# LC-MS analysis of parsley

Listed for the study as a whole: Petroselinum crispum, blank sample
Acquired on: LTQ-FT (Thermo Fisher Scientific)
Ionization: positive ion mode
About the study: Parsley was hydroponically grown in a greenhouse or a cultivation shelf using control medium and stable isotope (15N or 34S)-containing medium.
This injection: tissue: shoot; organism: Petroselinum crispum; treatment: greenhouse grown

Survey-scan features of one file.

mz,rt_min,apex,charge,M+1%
577.3070,36.37,6.0e4,1,30
526.2069,36.37,4.3e4,-,-
613.9107,36.37,3.4e4,-,-
480.4494,36.37,2.9e4,-,-
622.3650,36.37,2.8e4,1,29
615.2628,36.39,6.9e4,1,28
496.2391,36.39,5.5e4,1,22
526.1963,36.39,3.2e4,-,-
650.0067,36.42,3.0e4,-,-
581.6023,36.45,3.9e4,-,-
506.1870,36.45,2.9e4,-,-
372.2591,36.48,1.1e5,1,16
487.3013,36.48,3.0e4,-,-
526.2128,36.51,3.5e4,-,-
476.1763,36.57,5.6e4,1,24
724.3025,36.57,4.5e4,-,-
487.2077,36.57,3.5e4,1,31
523.2024,36.60,5.5e4,1,25
471.2436,36.60,3.9e4,1,16
581.5828,36.63,3.8e4,-,-
526.1956,36.63,3.7e4,-,-
650.0008,36.63,3.6e4,-,-
480.4377,36.63,2.9e4,-,-
611.1447,36.66,5.6e4,1,38
690.6485,36.66,2.8e4,-,-
804.3288,36.69,8.6e4,1,34
802.2768,36.69,4.0e4,1,41
558.2054,36.69,3.2e4,-,-
389.2171,36.69,2.8e4,-,-
474.2182,36.72,3.0e4,-,-
526.2497,36.75,5.0e4,1,24
707.2767,36.75,3.7e4,1,30
501.2365,36.78,1.3e5,1,21
564.3048,36.78,1.2e5,1,23
489.1604,36.78,7.8e4,1,23
541.2289,36.78,7.7e4,1,18
483.2257,36.78,6.3e4,1,19
581.5949,36.78,3.8e4,-,-
650.0161,36.78,3.6e4,-,-
526.2043,36.78,3.6e4,-,-
344.1273,36.78,3.1e4,-,-
613.9044,36.78,2.7e4,-,-
521.2596,36.82,4.0e4,1,25
327.1075,36.85,6.4e4,1,16
571.2366,36.85,5.9e4,1,22
418.2283,36.85,3.5e4,-,-
432.2440,36.85,3.1e4,-,-
608.3130,36.85,2.6e4,-,-
344.1391,36.85,2.6e4,1,19
386.1446,36.88,1.1e5,-,-
365.0633,36.88,9.8e4,1,17
788.2980,36.88,4.6e4,1,45
526.2208,36.88,4.0e4,-,-
650.0333,36.88,3.4e4,-,-
815.2618,36.88,2.7e4,1,49
613.9216,36.88,2.6e4,-,-
736.7014,36.88,2.5e4,-,-
636.2409,36.91,4.6e4,2,50
828.3497,36.91,3.4e4,1,40
653.2081,36.91,2.8e4,-,-
502.2497,36.94,9.2e4,-,-
341.1805,36.94,6.2e4,-,-
473.1907,36.94,3.3e4,2,55
486.2006,36.97,6.2e4,-,-
581.5975,36.99,2.9e4,-,-
526.2103,36.99,2.8e4,-,-
371.2063,36.99,2.6e4,-,-
380.1398,37.02,3.3e4,-,-
684.3443,37.02,2.9e4,1,33
526.1945,37.05,3.8e4,-,-
363.1625,37.05,3.4e4,-,-
480.4387,37.05,2.6e4,-,-
386.2385,37.08,1.2e5,1,17
504.2191,37.11,1.1e5,1,23
1281.3370,37.11,9.5e4,1,61
649.9978,37.11,3.5e4,-,-
581.5808,37.14,3.9e4,-,-
613.8892,37.14,2.9e4,-,-
773.2141,37.18,3.6e4,1,44
439.2175,37.18,2.7e4,1,21
459.2056,37.18,2.5e4,2,46
838.3849,37.21,8.7e4,1,37
859.2141,37.21,6.3e4,1,45
516.2290,37.21,3.3e4,-,-
727.2082,37.24,3.0e4,1,41
650.0069,37.27,3.3e4,-,-
498.2547,37.27,2.9e4,1,28
481.2283,37.27,2.7e4,-,-
480.4436,37.27,2.5e4,-,-
501.1608,37.30,2.9e4,-,-
581.5656,37.33,2.8e4,-,-
536.1977,37.33,2.7e4,1,38
649.9830,37.33,2.7e4,-,-
452.2129,37.36,4.6e4,1,22
406.1644,37.36,3.8e4,-,-
787.1789,37.36,2.7e4,1,50
659.2896,37.39,9.6e4,1,30
581.5896,37.39,3.4e4,-,-
1381.3703,37.39,3.1e4,1,70
526.1997,37.39,3.1e4,-,-
638.3419,37.39,2.6e4,1,34
550.2136,37.43,8.7e4,1,29
533.1868,37.43,7.3e4,1,23
1189.3270,37.43,5.6e4,1,62
621.3335,37.43,4.8e4,1,24
471.1266,37.43,3.0e4,1,29
465.2335,37.43,2.8e4,-,-
581.6016,37.54,3.4e4,-,-
526.2122,37.54,3.2e4,-,-
433.1707,37.57,1.0e5,1,26
355.1025,37.57,5.8e4,1,19
483.2206,37.57,4.4e4,1,31
445.2646,37.57,3.7e4,1,18
344.2278,37.60,5.8e4,-,-
757.1984,37.60,5.2e4,1,40
444.1866,37.60,4.3e4,1,17
697.1619,37.62,9.8e4,1,33
445.2071,37.62,3.3e4,1,25
368.1553,37.62,2.8e4,-,-
283.1541,37.65,3.3e4,-,-
526.1914,37.65,3.2e4,-,-
542.1807,37.68,1.3e5,1,22
439.2175,37.68,4.5e4,1,20
371.2066,37.68,3.8e4,1,17
942.4552,37.68,2.8e4,1,43
548.3279,37.71,1.3e5,1,26
341.2171,37.71,1.1e5,1,15
503.2491,37.71,5.1e4,1,26
525.2522,37.71,3.8e4,1,24
659.8195,37.71,3.1e4,2,58
370.2073,37.74,5.5e4,1,18
365.1572,37.74,4.1e4,1,14
581.5798,37.74,3.2e4,-,-
372.2594,37.74,2.7e4,-,-
684.3440,37.74,2.6e4,1,50
327.2014,37.77,4.6e4,-,-
343.1752,37.77,4.1e4,1,17
501.1736,37.77,3.0e4,1,22
295.1024,37.77,2.7e4,-,-
283.1541,37.80,3.0e4,-,-
454.2284,37.83,3.1e4,-,-
389.2171,37.86,9.1e4,1,20
608.3315,37.86,5.9e4,1,26
485.2232,37.86,3.0e4,1,28
882.3974,37.89,6.8e4,1,37
527.2523,37.89,6.5e4,1,24
545.2630,37.89,5.1e4,1,18
736.6810,37.89,2.8e4,-,-
403.1598,37.92,2.9e4,-,-
801.2249,37.94,1.1e5,1,42
581.5997,37.94,4.5e4,-,-
526.2108,37.94,4.2e4,-,-
650.0214,37.94,4.1e4,-,-
613.9099,37.94,3.3e4,-,-
388.2480,37.94,3.2e4,1,33
690.6482,37.94,2.9e4,-,-
209.1537,37.94,2.9e4,-,-
1381.2336,37.94,2.7e4,-,-
1105.0126,37.94,2.6e4,-,-
480.4520,37.94,2.6e4,-,-
940.4399,37.97,1.1e5,1,43
416.2856,37.97,1.1e5,1,20
295.1024,37.97,8.0e4,1,9
581.5908,37.97,4.3e4,-,-
526.2038,37.97,4.0e4,-,-
521.2597,37.97,4.0e4,1,31
650.0129,37.97,3.6e4,-,-
613.9004,37.97,2.9e4,-,-
480.4478,37.97,2.9e4,-,-
559.1870,37.97,2.7e4,-,-
393.2096,37.97,2.6e4,-,-
265.0919,38.00,1.2e5,1,11
441.1159,38.00,1.1e5,1,17
667.2451,38.00,9.4e4,1,29
552.2290,38.00,7.7e4,1,25
673.2709,38.00,7.5e4,1,33
462.1972,38.00,6.7e4,1,26
805.3135,38.00,6.7e4,1,26
843.2696,38.00,6.3e4,1,31
427.1448,38.00,5.2e4,-,-
1224.4945,38.00,3.1e4,1,52
954.3827,38.00,2.9e4,1,43
684.2715,38.00,2.9e4,-,-
403.1602,38.03,5.2e4,1,24
799.2882,38.03,4.0e4,1,31
448.2180,38.03,3.6e4,-,-
565.2134,38.03,3.0e4,-,-
736.6951,38.03,3.0e4,-,-
1381.2650,38.03,2.9e4,-,-
937.3554,38.03,2.8e4,1,37
549.2293,38.03,2.7e4,-,-
581.6106,38.06,4.6e4,-,-
526.2206,38.06,4.4e4,-,-
650.0294,38.06,4.1e4,-,-
776.2980,38.06,3.7e4,1,38
615.2501,38.06,3.4e4,-,-
613.9174,38.06,3.3e4,-,-
650.0369,38.09,4.1e4,-,-
613.9243,38.09,3.4e4,-,-
480.4637,38.09,3.1e4,-,-
314.1056,38.09,3.1e4,-,-
690.6607,38.09,2.8e4,-,-
597.2762,38.09,2.8e4,-,-
736.7072,38.09,2.7e4,-,-
552.5321,38.09,2.6e4,-,-
483.2804,38.12,8.4e4,1,26
876.3703,38.12,3.8e4,1,38
434.2023,38.12,3.6e4,-,-
476.2704,38.12,3.2e4,-,-
1116.3433,38.12,3.0e4,1,64
480.4576,38.12,2.9e4,-,-
716.2591,38.15,7.8e4,1,34
884.4131,38.15,4.7e4,1,41
530.2271,38.15,4.6e4,1,22
615.2628,38.15,3.6e4,-,-
625.1771,38.15,3.2e4,1,32
423.1798,38.15,3.1e4,-,-
462.2547,38.15,2.7e4,-,-
1381.2452,38.15,2.6e4,-,-
1052.2723,38.18,5.9e4,1,57
526.2014,38.18,4.7e4,-,-
650.0106,38.18,4.0e4,-,-
818.3268,38.18,2.8e4,1,32
338.1059,38.18,2.7e4,-,-
820.3425,38.21,1.3e5,1,39
697.1390,38.21,8.5e4,1,33
465.2334,38.21,7.4e4,1,22
314.1057,38.21,7.2e4,-,-
894.3225,38.21,3.0e4,1,47
690.6377,38.21,2.9e4,-,-
736.6789,38.21,2.9e4,-,-
874.3536,38.25,6.4e4,1,43
354.1759,38.25,3.4e4,1,15
315.1799,38.25,2.9e4,-,-
796.3427,38.28,6.7e4,1,37
518.2448,38.28,4.2e4,1,19
333.1908,38.28,3.9e4,-,-
447.2227,38.31,7.7e4,1,26
581.5865,38.31,4.6e4,-,-
650.0027,38.31,3.2e4,-,-
526.1943,38.31,3.0e4,-,-
922.4866,38.31,2.6e4,-,-
528.1925,38.35,4.7e4,1,23
578.2479,38.35,4.0e4,-,-
573.2758,38.35,3.7e4,-,-
309.1908,38.38,1.3e5,1,14
478.1921,38.38,9.7e4,1,22
627.1926,38.38,5.7e4,1,39
703.3154,38.38,4.7e4,1,37
644.2187,38.38,3.4e4,1,40
454.2283,38.41,4.8e4,1,20
371.2065,38.44,8.7e4,1,19
611.1608,38.44,5.0e4,1,33
406.2437,38.44,4.7e4,-,-
672.2866,38.44,3.6e4,1,35
348.2017,38.44,3.5e4,-,-
425.0927,38.44,3.5e4,-,-
526.2496,38.47,3.9e4,-,-
510.2183,38.47,3.1e4,-,-
581.6208,38.47,2.7e4,-,-
526.2298,38.47,2.7e4,-,-
456.2077,38.50,4.3e4,1,27
295.1572,38.58,1.2e5,1,12
358.2257,38.58,9.1e4,1,12
348.2017,38.58,4.5e4,-,-
526.2097,38.58,3.7e4,-,-
561.2181,38.58,3.6e4,-,-
650.0202,38.58,3.3e4,-,-
351.1236,38.58,2.9e4,-,-
430.2648,38.61,1.1e5,1,25
407.1889,38.61,3.4e4,-,-
1453.3395,38.64,9.3e4,1,65
581.6058,38.64,4.6e4,-,-
526.2163,38.64,3.9e4,-,-
562.2897,38.64,3.6e4,1,31
736.6976,38.64,3.0e4,-,-
427.1236,38.64,2.9e4,1,28
690.6554,38.64,2.9e4,-,-
1381.2726,38.67,2.7e4,-,-
452.2130,38.71,1.2e5,1,18
526.2263,38.71,3.7e4,-,-
489.2911,38.71,3.7e4,-,-
736.7104,38.71,2.7e4,-,-
417.1757,38.71,2.7e4,1,26
472.1751,38.74,4.7e4,1,25
581.6183,38.74,4.1e4,-,-
613.9278,38.74,2.9e4,-,-
480.4690,38.74,2.5e4,-,-
527.2467,38.74,2.5e4,-,-
449.2381,38.77,2.8e4,-,-
348.2018,38.80,4.4e4,-,-
650.0056,38.80,3.4e4,-,-
209.1537,38.80,3.3e4,-,-
554.2448,38.80,2.9e4,-,-
613.8947,38.80,2.7e4,-,-
484.2754,38.83,9.5e4,1,19
309.1908,38.83,7.5e4,1,14
741.2031,38.83,3.5e4,1,38
209.1528,38.83,2.8e4,-,-
624.3091,38.83,2.7e4,1,36
652.3575,38.83,2.6e4,1,39
404.2282,38.86,4.9e4,1,19
571.2787,38.86,3.7e4,1,30
404.1554,38.86,3.6e4,-,-
829.2042,38.86,2.9e4,1,47
547.2963,38.88,8.1e4,1,22
549.1245,38.88,6.6e4,1,26
382.2074,38.88,5.3e4,1,14
581.5749,38.88,4.5e4,-,-
757.2195,38.88,3.8e4,1,36
589.2890,38.88,3.1e4,1,21
667.1516,38.88,2.7e4,1,26
592.3546,38.91,9.3e4,1,35
385.2434,38.91,7.6e4,1,18
526.1885,38.91,4.1e4,-,-
649.9925,38.91,3.8e4,-,-
613.8830,38.91,3.3e4,-,-
480.4336,38.91,3.0e4,-,-
736.6540,38.91,2.7e4,-,-
690.6157,38.91,2.7e4,-,-
1381.1868,38.91,2.6e4,-,-
564.3093,38.94,9.1e4,1,24
569.2785,38.94,3.0e4,-,-
354.1007,38.97,7.1e4,1,20
595.1665,38.97,6.6e4,1,34
801.2530,38.97,4.7e4,1,28
372.2230,38.97,3.6e4,-,-
801.1650,38.97,2.9e4,1,78
581.5634,38.97,2.9e4,-,-
649.9792,38.97,2.8e4,-,-
538.2863,39.00,3.2e4,-,-
354.1760,39.00,3.0e4,-,-
482.2600,39.03,7.4e4,1,21
526.2005,39.03,3.7e4,-,-
346.1496,39.07,9.2e4,-,-
284.1705,39.07,5.0e4,1,13
389.2171,39.07,4.5e4,-,-
450.1972,39.10,2.8e4,1,24
333.1907,39.13,1.3e5,-,-
365.1028,39.13,6.6e4,1,13
372.2048,39.13,4.7e4,-,-
501.1606,39.16,3.4e4,1,21
309.1364,39.16,3.4e4,1,21
536.1976,39.16,3.3e4,-,-
566.2081,39.16,3.1e4,-,-
638.3595,39.19,1.3e5,1,28
462.1429,39.19,1.1e5,1,27
521.2595,39.19,4.7e4,1,31
581.5821,39.19,3.9e4,-,-
561.2180,39.19,3.7e4,1,34
526.1955,39.19,3.5e4,-,-
582.2757,39.19,3.2e4,1,46
574.2532,39.19,3.0e4,-,-
726.4122,39.21,9.3e4,1,38
661.3070,39.21,6.1e4,1,27
536.2735,39.21,4.6e4,1,21
315.1800,39.21,2.7e4,1,18
665.3745,39.24,6.0e4,1,39
460.3117,39.24,5.8e4,-,-
997.2984,39.24,3.3e4,1,45
367.0789,39.24,3.0e4,-,-
498.1543,39.27,8.3e4,1,23
371.2275,39.27,7.2e4,1,14
483.2801,39.27,5.4e4,1,36
409.1834,39.27,5.0e4,1,17
581.5697,39.27,3.5e4,-,-
649.9870,39.27,3.3e4,-,-
432.2728,39.27,2.8e4,-,-
613.8774,39.27,2.6e4,-,-
526.2496,39.33,1.2e5,1,24
650.0141,39.33,3.2e4,-,-
491.2122,39.33,2.6e4,1,27
556.2393,39.40,3.3e4,-,-
622.2738,39.40,2.9e4,1,26
535.1084,39.43,1.1e5,1,25
714.1878,39.43,3.2e4,1,31
521.2021,39.43,2.8e4,-,-
422.2022,39.47,3.5e4,1,23
859.2145,39.50,9.2e4,1,33
813.2096,39.50,3.9e4,1,38
562.2708,39.50,3.9e4,1,23
432.2595,39.50,3.0e4,1,28
404.2281,39.53,8.4e4,1,19
790.4228,39.53,8.3e4,1,45
425.1573,39.53,5.7e4,1,19
595.1664,39.53,4.3e4,-,-
533.2708,39.53,3.6e4,1,32
604.3004,39.53,2.8e4,1,19
1381.2240,39.53,2.6e4,-,-
435.1629,39.57,6.9e4,1,19
631.2602,39.57,6.3e4,1,31
866.4389,39.57,6.2e4,1,45
648.2865,39.57,5.1e4,1,30
613.2495,39.57,4.9e4,1,36
786.4123,39.57,4.0e4,1,40
519.2439,39.57,3.5e4,1,32
369.1910,39.57,3.5e4,-,-
442.2648,39.57,3.3e4,1,20
681.1666,39.60,6.7e4,1,32
606.3158,39.60,5.0e4,1,23
